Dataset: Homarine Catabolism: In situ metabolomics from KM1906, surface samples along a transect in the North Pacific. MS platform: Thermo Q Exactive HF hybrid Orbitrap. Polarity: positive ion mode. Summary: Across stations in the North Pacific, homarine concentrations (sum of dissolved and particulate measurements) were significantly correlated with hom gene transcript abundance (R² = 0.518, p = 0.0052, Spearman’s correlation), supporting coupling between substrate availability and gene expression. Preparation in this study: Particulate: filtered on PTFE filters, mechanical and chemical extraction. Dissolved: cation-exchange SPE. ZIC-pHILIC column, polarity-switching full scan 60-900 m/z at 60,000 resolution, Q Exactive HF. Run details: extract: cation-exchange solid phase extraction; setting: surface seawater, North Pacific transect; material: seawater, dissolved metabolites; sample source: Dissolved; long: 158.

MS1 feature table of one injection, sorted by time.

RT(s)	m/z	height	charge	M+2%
348	125.082	2.0e4	-	-
348	136.062	1.5e4	-	-
349	178.986	4.9e4	-	-
349	219.047	1.9e4	-	-
349	128.071	1.7e4	-	-
350	398.374	3.6e4	-	-
350	392.288	3.3e4	-	-
350	332.186	3.2e4	-	-
350	388.212	2.6e4	-	-
350	273.253	2.2e4	-	-
350	133.064	1.9e4	-	-
350	278.203	1.8e4	-	-
350	95.019	1.6e4	-	-
351	102.067	4.9e4	-	-
351	230.084	1.7e4	-	-
352	175.140	2.3e4	-	-
352	114.067	2.1e4	-	-
352	143.107	1.5e4	-	-
353	262.144	2.4e4	-	-
353	131.162	2.4e4	-	-
353	174.113	2.1e4	-	-
353	318.300	1.9e4	-	-
353	165.139	1.9e4	-	-
353	101.079	1.6e4	-	-
354	197.129	2.0e4	-	-
355	475.298	2.1e4	-	-
355	230.916	1.8e4	-	-
356	166.086	7.3e4	-	-
356	240.918	1.8e4	-	-
356	227.212	1.6e4	-	-
357	274.274	8.4e4	-	-
357	97.065	2.3e4	-	-
357	183.149	2.1e4	-	-
357	263.042	1.5e4	-	-
357	202.217	1.5e4	-	-
357	255.075	1.5e4	-	-
358	302.305	2.4e4	-	-
358	162.984	1.9e4	-	-
359	680.480	2.8e4	-	-
359	126.055	2.2e4	-	-
